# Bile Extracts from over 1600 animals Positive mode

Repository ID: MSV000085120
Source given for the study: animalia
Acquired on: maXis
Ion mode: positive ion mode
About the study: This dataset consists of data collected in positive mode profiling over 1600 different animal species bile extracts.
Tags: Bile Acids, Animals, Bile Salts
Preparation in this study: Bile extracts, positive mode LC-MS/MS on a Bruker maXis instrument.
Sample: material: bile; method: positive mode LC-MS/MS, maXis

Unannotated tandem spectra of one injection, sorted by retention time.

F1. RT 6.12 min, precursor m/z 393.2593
105.011/4  112.075/4
122.060/5  149.030/5
184.071/12  186.076/6
190.122/5  305.243/4
393.262/100

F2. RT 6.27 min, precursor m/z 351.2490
157.108/5  184.073/11
212.975/5  263.133/5
349.230/9  351.250/100

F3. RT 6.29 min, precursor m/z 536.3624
104.106/9  109.106/5
123.119/12  125.004/12
132.105/5  140.072/4
184.075/100  185.080/10
196.079/7  343.219/10
395.252/5  413.243/7
484.259/5  536.366/5

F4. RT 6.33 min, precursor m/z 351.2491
95.055/2  133.106/4
169.107/2  184.076/5
216.995/3  238.112/2
240.270/9  266.275/3
279.284/5  320.228/3
322.325/11  349.237/3
349.280/2  351.248/100

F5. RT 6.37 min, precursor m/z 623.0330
184.074/44  331.954/12
351.956/12  393.973/22
413.980/16  415.971/9
444.311/11  455.985/20
475.992/23  477.988/43
540.006/100  541.004/13
558.015/33  623.030/89

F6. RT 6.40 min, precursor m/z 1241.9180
429.296/100  430.300/28
431.304/4  447.307/27
448.311/7

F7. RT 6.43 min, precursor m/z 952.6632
104.109/34  140.074/5
184.074/15  185.078/4
487.282/59  488.226/3
488.284/13  544.282/7
546.354/100  547.352/38
548.356/11

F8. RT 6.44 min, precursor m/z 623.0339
184.074/35  287.947/10
331.951/16  351.964/15
393.968/27  413.976/17
415.972/16  455.986/21
475.996/27  477.991/53
540.006/100  541.012/11
558.013/35  623.030/86

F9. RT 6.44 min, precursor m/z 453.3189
109.102/5  119.095/4
156.067/5  161.136/4
184.071/11  197.124/4
202.161/4  237.166/4
247.169/4  377.274/5
395.280/4  395.306/5
451.309/5  453.315/100

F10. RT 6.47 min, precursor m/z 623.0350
184.074/23  289.943/8
331.954/13  351.958/11
393.971/23  413.975/18
415.968/15  455.986/15
475.990/31  477.988/41
540.007/100  541.007/12
558.019/33  623.031/87

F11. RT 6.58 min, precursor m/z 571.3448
184.075/4  395.246/8
395.310/100  396.313/26
513.245/3  513.289/5
571.344/19

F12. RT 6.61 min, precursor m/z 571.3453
184.072/23  205.085/8
230.152/9  318.308/6
367.315/11  395.223/6
395.310/100  396.314/28
471.286/6  483.243/7
513.292/19  514.305/8
569.351/7  571.345/23

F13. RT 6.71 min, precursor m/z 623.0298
184.074/55  331.952/14
341.309/11  351.956/10
393.970/26  413.973/15
415.974/15  455.985/23
475.994/33  477.992/49
540.004/100  541.010/12
558.016/47  623.033/97

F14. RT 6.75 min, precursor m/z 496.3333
95.088/6  104.111/22
107.053/8  125.003/9
184.075/100  201.164/6
213.170/6  227.144/7
236.222/6  259.142/6
337.258/9  435.221/6
439.329/6  455.307/8

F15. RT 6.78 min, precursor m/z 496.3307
104.085/6  104.108/20
155.014/5  184.075/100
186.082/6  228.148/5
247.238/6  276.151/6
337.224/5  408.270/6
455.319/7  457.317/7
462.275/9  477.380/11

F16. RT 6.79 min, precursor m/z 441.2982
95.091/5  181.100/4
184.074/25  185.060/5
294.238/4  317.189/5
439.308/11  441.298/100

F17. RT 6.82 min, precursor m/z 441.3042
107.053/22  140.072/27
145.096/27  161.135/20
184.075/100  228.968/19
241.184/30  358.342/22
365.316/34  423.187/21
439.316/20

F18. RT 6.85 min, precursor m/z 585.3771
121.101/4  122.002/4
155.012/5  184.070/25
226.173/5  406.319/5
465.340/31  466.336/6
525.358/100  526.360/36
527.360/6  583.336/8
583.397/5  585.374/27

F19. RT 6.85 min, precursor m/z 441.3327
124.937/6  149.127/7
155.104/6  160.124/6
173.135/7  184.076/29
203.105/7  215.187/7
229.930/7  261.133/11
283.222/6  319.187/10
365.304/6  441.331/100

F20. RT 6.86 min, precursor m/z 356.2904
107.086/71  113.047/71
125.005/83  135.121/100
159.114/68  163.133/83
197.160/79  213.107/69
256.233/68  259.088/70
297.108/69

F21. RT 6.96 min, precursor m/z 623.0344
331.954/12  351.960/14
353.953/8  393.972/17
413.982/15  415.972/19
455.989/21  457.981/8
475.994/24  477.991/45
540.005/100  541.008/11
558.015/27  623.030/87

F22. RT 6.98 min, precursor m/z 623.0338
289.938/8  331.953/14
351.959/8  393.969/20
413.982/10  415.973/12
455.984/15  475.994/28
477.987/33  540.007/100
541.010/12  558.017/23
559.011/7  623.032/90

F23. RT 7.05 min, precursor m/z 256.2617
97.069/4  97.100/6
100.081/4  121.105/10
135.117/13  146.091/5
163.150/4  172.167/5
173.136/5  200.206/6
256.259/100

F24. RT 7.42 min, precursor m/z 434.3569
105.074/8  115.078/3
144.084/3  155.087/3
184.075/16  191.106/3
236.110/3  242.212/3
367.275/4  402.301/4
402.350/4  434.356/100

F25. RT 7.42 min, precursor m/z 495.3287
110.066/4  133.104/4
155.042/4  165.053/4
183.055/4  184.056/8
184.075/31  185.068/6
190.987/4  337.216/5
339.306/4  460.312/4
493.311/6  495.329/100

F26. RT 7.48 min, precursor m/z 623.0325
184.076/23  289.944/10
331.954/12  351.962/12
393.971/18  413.977/14
415.974/15  455.988/16
475.996/27  477.991/49
540.008/100  541.003/13
558.017/35  623.031/95

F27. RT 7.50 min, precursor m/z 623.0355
184.077/16  331.951/11
351.962/11  353.945/7
393.970/27  413.974/17
415.966/15  455.988/25
475.997/31  477.988/34
540.004/100  541.008/16
558.020/31  623.029/89

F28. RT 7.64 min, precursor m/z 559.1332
121.063/2  184.074/3
217.197/2  218.922/2
219.071/3  223.075/2
225.041/2  226.044/2
260.151/2  373.271/2
390.270/2  432.294/2
557.389/3  559.127/100

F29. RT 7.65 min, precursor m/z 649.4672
184.075/12  185.081/2
323.114/2  323.222/14
324.222/4  363.284/2
364.286/2  379.248/8
380.245/2  647.334/2
647.360/3  647.418/3
647.477/2  649.462/100

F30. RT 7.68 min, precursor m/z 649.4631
137.133/4  184.071/21
185.075/5  203.041/3
226.949/5  323.222/9
363.280/3  367.190/2
631.473/3  646.436/2
647.334/2  647.389/2
647.454/3  649.464/100

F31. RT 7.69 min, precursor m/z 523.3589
104.107/2  148.005/3
184.075/13  200.027/2
209.070/4  211.095/11
267.105/3  313.271/4
314.276/2  486.270/3
507.356/3  521.344/13
521.437/2  523.358/100

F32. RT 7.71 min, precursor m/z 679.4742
140.063/4  155.107/4
158.966/4  184.068/11
200.952/16  323.216/9
336.899/4  379.242/8
393.276/6  393.309/5
500.443/4  676.435/4
677.465/13  679.477/100

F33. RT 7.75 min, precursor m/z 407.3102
119.087/19  123.115/10
125.068/10  184.002/13
184.072/100  187.139/12
189.964/11  196.111/86
225.241/9  264.270/40
330.290/10  405.234/17

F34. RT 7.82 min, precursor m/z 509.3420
106.052/5  123.124/7
183.166/6  184.070/10
225.112/13  256.254/15
283.260/15  285.245/8
339.248/5  340.294/7
506.298/5  507.333/24
507.363/27  509.344/100

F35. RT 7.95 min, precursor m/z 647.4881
184.074/8  216.917/4
293.217/8  294.214/10
301.193/5  321.239/9
349.238/10  354.169/4
355.175/5  377.277/4
451.334/4  645.434/6
645.486/8  647.481/100

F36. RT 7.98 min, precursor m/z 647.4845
96.076/1  184.066/2
293.201/2  294.220/1
309.224/1  321.241/2
349.201/1  349.236/4
351.252/1  354.171/2
377.256/2  378.267/2
645.447/7  647.483/100

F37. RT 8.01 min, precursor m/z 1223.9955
423.321/100  424.324/27
425.326/3  441.333/35
442.334/10  464.346/6
823.657/4

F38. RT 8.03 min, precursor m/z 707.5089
149.134/2  184.076/19
185.070/3  226.945/2
323.219/4  339.287/2
351.235/8  379.210/3
379.248/3  380.250/4
407.269/5  704.455/3
705.492/10  707.504/100

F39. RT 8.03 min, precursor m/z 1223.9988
184.073/4  226.953/6
423.228/4  423.321/100
424.278/8  424.322/32
441.335/25  442.337/16
464.349/6  465.350/5
638.457/4  697.508/4
697.544/5  823.656/5

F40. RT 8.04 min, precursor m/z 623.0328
329.959/11  331.954/14
351.958/10  393.973/25
415.973/16  455.986/20
457.979/11  475.991/20
477.987/40  540.005/96
540.998/10  558.018/29
621.471/19  623.035/100

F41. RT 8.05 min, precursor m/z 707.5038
184.074/7  200.952/2
229.112/1  323.217/7
324.215/1  351.248/7
352.249/1  379.244/4
380.237/2  381.243/1
407.275/4  705.421/1
705.481/3  707.506/100

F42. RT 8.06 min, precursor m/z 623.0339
331.953/12  351.960/12
393.966/17  413.977/12
415.971/9  455.982/19
475.996/15  477.988/38
478.985/10  540.003/100
541.009/12  558.016/30
621.462/15  623.032/72

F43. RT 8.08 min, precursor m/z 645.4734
112.080/4  184.053/5
291.190/14  292.197/4
319.227/7  321.231/4
348.219/4  349.232/6
377.259/5  391.300/5
601.454/4  628.432/4
643.461/12  645.467/100

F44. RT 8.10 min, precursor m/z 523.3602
123.116/4  155.030/5
184.077/11  184.892/6
197.065/5  211.070/6
225.112/5  245.143/6
267.126/9  313.271/6
313.292/7  461.309/5
521.357/11  523.356/100

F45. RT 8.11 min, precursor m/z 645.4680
111.126/4  143.071/5
157.079/5  184.083/7
255.995/4  266.225/5
291.204/9  293.201/7
308.122/5  319.225/5
320.221/6  359.223/6
643.451/9  645.467/100

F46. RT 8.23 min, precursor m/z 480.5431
98.062/3  177.102/4
184.075/4  256.300/5
413.245/4  413.274/6
414.271/7  441.326/8
480.547/100

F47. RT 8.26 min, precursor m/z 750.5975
184.071/6  301.139/13
413.264/100  414.267/31
415.259/4

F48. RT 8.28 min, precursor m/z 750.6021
184.074/27  185.073/4
189.017/7  200.953/3
216.913/4  301.145/10
313.267/5  413.188/7
413.263/100  414.180/3
414.270/16  415.272/5
748.492/5

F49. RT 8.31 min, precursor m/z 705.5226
158.964/2  184.071/9
184.890/2  200.933/3
208.050/2  226.954/8
351.251/11  355.304/2
365.127/2  379.252/3
407.265/4  702.427/2
703.486/6  705.528/100

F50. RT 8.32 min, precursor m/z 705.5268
158.969/6  184.073/10
200.951/5  226.951/9
323.204/3  337.275/3
351.247/12  352.250/4
407.268/6  702.447/3
702.506/3  703.425/4
703.480/5  705.527/100

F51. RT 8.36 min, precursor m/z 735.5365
158.968/9  174.956/9
184.075/92  200.950/22
202.126/12  226.945/9
248.131/21  270.187/17
314.177/9  332.189/14
407.282/9  733.490/13
733.535/12  735.539/100

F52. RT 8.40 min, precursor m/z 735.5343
158.961/3  184.073/20
185.073/4  200.955/8
216.926/4  226.956/6
248.118/4  351.246/17
352.256/4  407.271/10
666.492/3  732.502/4
733.514/12  735.542/100

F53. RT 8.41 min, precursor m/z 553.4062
120.066/6  151.115/6
165.074/6  241.086/6
241.150/12  242.140/7
297.147/6  485.336/8
550.387/8  550.566/9
551.279/7  551.342/10
551.395/14  553.412/100

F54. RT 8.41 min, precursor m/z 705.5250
158.940/6  158.959/9
184.067/26  200.944/6
226.952/30  227.960/7
252.875/5  323.230/5
351.247/19  407.275/6
702.482/8  703.350/4
703.509/79  705.523/100

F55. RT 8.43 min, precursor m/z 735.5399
111.122/6  158.950/11
184.033/6  184.074/77
185.073/14  200.957/13
226.948/24  337.114/6
351.241/9  407.275/10
732.438/6  732.498/13
733.526/23  735.538/100

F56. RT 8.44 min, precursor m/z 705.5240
158.960/10  174.957/6
184.077/29  185.077/6
200.951/11  226.952/40
294.938/6  351.261/10
407.280/13  515.458/5
635.498/6  703.342/7
703.506/75  705.521/100

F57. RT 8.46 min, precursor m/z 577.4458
149.130/4  165.132/4
174.064/4  184.886/4
226.939/4  261.149/4
285.238/7  293.209/22
321.227/5  349.180/4
441.240/4  574.384/6
575.422/14  577.446/100

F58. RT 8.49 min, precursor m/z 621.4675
309.201/13  331.952/15
351.954/13  393.968/22
413.981/13  415.970/13
455.988/23  475.993/23
477.985/32  539.935/13
540.006/100  558.019/34
619.450/16  621.470/94

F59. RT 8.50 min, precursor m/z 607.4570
104.105/2  200.919/3
200.952/22  226.947/3
285.243/3  323.217/15
324.220/3  325.204/3
351.231/3  379.245/5
604.473/2  605.407/4
605.465/4  607.454/100

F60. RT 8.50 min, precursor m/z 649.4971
174.955/9  184.075/7
226.957/6  313.273/7
335.214/6  336.220/6
337.222/8  578.434/9
579.426/10  646.454/6
646.546/6  647.370/11
647.483/100  649.488/53

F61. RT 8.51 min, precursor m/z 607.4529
184.077/2  200.952/10
226.954/1  285.242/3
313.267/1  323.216/13
324.222/4  336.921/1
351.236/1  379.245/5
575.411/1  604.436/1
605.441/2  607.452/100

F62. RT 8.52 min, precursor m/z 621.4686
289.939/10  309.205/9
351.962/9  393.966/18
413.972/22  415.970/16
455.989/24  475.990/27
477.989/32  540.001/88
541.003/8  558.014/39
619.447/18  621.470/100

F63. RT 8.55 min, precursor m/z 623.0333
226.959/8  331.951/12
353.955/11  393.964/23
413.981/17  415.971/14
455.986/20  476.000/17
477.989/47  540.004/100
541.009/12  558.018/29
621.468/40  623.028/79

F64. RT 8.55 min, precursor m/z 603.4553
167.149/3  184.077/5
200.951/10  209.084/4
223.082/3  285.237/4
293.207/16  294.209/6
323.220/18  349.241/4
349.796/3  379.231/4
601.445/8  603.457/100

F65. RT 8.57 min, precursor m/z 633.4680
158.967/4  159.973/2
184.073/2  226.949/8
295.198/2  311.258/2
323.177/3  323.219/11
324.225/4  325.217/2
379.220/2  379.249/4
631.457/5  633.469/100

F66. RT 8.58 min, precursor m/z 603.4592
107.972/7  200.949/12
285.226/6  289.105/6
293.207/7  295.162/8
311.255/8  323.163/8
323.226/16  349.235/7
350.231/6  575.419/6
601.445/16  603.454/100

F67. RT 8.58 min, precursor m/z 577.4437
128.954/5  174.951/6
230.226/6  285.229/5
286.257/9  291.193/28
293.212/9  319.213/5
347.229/13  443.299/7
575.286/11  575.426/81
575.512/6  577.438/100

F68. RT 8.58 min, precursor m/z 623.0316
331.956/13  351.940/11
393.973/26  413.980/18
415.969/16  455.990/19
457.985/10  476.000/22
477.988/31  540.004/100
541.014/15  558.019/27
621.473/48  623.033/79

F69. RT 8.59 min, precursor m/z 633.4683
158.963/10  184.085/3
226.878/2  226.952/20
294.863/2  323.217/25
324.205/3  324.229/6
362.915/2  379.237/6
380.243/2  565.434/2
631.454/3  633.469/100

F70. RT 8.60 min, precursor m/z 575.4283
107.089/7  158.944/6
200.954/6  238.189/5
272.233/5  291.191/29
292.195/8  293.206/6
347.227/9  417.290/6
573.355/8  573.410/11
573.462/6  575.420/100

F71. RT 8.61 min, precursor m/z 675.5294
184.075/100  185.079/5
200.953/34  226.949/4
336.921/6  673.471/9
673.512/8

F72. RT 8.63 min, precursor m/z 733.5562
135.006/6  158.937/4
184.071/12  200.956/10
226.954/11  310.920/4
351.245/10  379.277/8
394.886/4  435.256/4
730.431/4  730.476/5
731.518/11  733.555/100

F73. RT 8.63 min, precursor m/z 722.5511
158.968/6  174.957/7
184.075/18  226.951/12
242.944/6  310.929/6
378.917/5  652.475/5
685.443/6  719.441/10
719.480/11  719.548/22
720.473/8  722.556/100

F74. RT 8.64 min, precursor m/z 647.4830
141.169/7  174.955/13
216.936/15  226.947/12
309.197/8  313.282/7
332.205/8  335.205/21
337.202/8  337.244/10
391.242/9  645.409/15
645.476/35  647.481/100

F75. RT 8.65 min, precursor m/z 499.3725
158.965/38  184.889/9
226.906/4  226.951/21
252.868/5  269.276/3
467.186/5  467.254/6
467.346/90  468.235/6
468.348/19  497.352/5
499.374/100

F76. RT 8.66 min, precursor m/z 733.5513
184.036/4  184.076/12
200.955/15  203.184/4
226.955/15  351.256/10
379.257/4  407.271/4
435.299/6  730.486/7
730.585/5  731.464/14
731.545/24  733.557/100

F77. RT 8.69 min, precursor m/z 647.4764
174.954/6  333.203/6
335.223/12  336.211/6
337.228/7  338.232/7
365.226/6  391.241/9
393.255/6  579.424/8
644.440/6  645.392/5
645.467/32  647.481/100

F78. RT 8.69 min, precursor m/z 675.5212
135.001/5  158.963/4
184.074/100  185.075/6
200.920/7  200.953/53
226.950/5  335.172/6
336.924/11  365.237/5
606.478/6  672.445/4
673.495/28  675.515/22

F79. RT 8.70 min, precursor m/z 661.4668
184.068/4  200.960/5
218.921/6  226.957/7
252.895/3  320.861/4
349.198/25  350.199/5
405.221/4  591.461/9
592.449/5  658.465/7
659.477/13  661.465/100

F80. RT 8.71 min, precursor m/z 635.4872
107.967/8  158.967/49
200.958/8  226.881/10
226.955/50  283.260/9
294.861/11  294.938/9
323.217/41  362.850/10
362.927/8  379.250/10
633.467/86  635.491/100

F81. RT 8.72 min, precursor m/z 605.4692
158.962/7  184.898/6
200.953/100  240.073/7
285.251/8  298.283/6
323.208/11  336.930/7
404.865/6  404.905/7
602.867/6  603.289/10
603.451/24

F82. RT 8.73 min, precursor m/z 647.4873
200.954/14  285.236/10
309.191/12  310.940/7
313.271/11  323.231/7
335.193/10  337.232/11
365.238/9  577.459/12
645.438/14  645.479/17
645.563/10  647.482/100

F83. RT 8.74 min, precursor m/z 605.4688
121.102/7  175.947/7
184.069/7  200.956/100
218.938/6  252.803/6
285.240/6  293.204/13
311.260/6  323.228/6
336.924/11  603.399/15
603.467/37  605.472/94

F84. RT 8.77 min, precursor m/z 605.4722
200.952/36  211.077/3
219.206/3  285.240/3
291.182/3  293.210/3
311.252/3  321.244/4
322.251/3  377.253/6
602.436/3  603.399/6
603.457/21  605.473/100

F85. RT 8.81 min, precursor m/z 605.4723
123.119/1  200.953/10
265.176/1  285.241/3
286.242/1  293.208/2
321.241/9  322.239/1
336.924/1  377.258/2
378.252/1  602.447/1
603.453/7  605.473/100

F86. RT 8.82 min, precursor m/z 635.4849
158.969/2  226.951/5
285.240/2  294.870/1
323.174/1  323.216/2
351.251/13  352.252/2
353.269/1  407.278/4
408.279/1  632.482/2
633.472/4  635.483/100

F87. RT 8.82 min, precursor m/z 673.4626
158.964/5  184.074/49
200.952/42  321.240/7
336.917/5  547.396/4
603.433/5  605.333/4
605.362/6  605.473/100
606.475/31  607.474/14
670.466/4  671.487/9

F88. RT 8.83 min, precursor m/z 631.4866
158.962/14  226.955/30
285.244/7  311.242/5
321.201/6  321.239/6
323.220/15  351.182/8
351.251/80  377.270/7
407.272/21  628.431/9
629.441/21  631.483/100

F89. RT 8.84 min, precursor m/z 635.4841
158.963/1  226.954/3
285.240/2  323.219/5
324.223/1  351.249/15
352.253/4  353.259/1
379.246/1  407.277/4
408.280/1  632.496/2
633.475/2  635.483/100

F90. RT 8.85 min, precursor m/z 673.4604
158.968/4  184.072/29
200.954/24  226.948/4
293.203/6  336.926/6
337.232/6  349.226/3
603.469/8  605.320/4
605.472/100  606.476/31
607.481/11  671.486/6

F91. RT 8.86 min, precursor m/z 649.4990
174.951/6  200.950/11
226.951/6  242.941/7
243.988/5  285.251/5
295.209/5  309.157/6
309.200/7  313.278/9
337.234/15  393.250/8
647.481/43  649.492/100
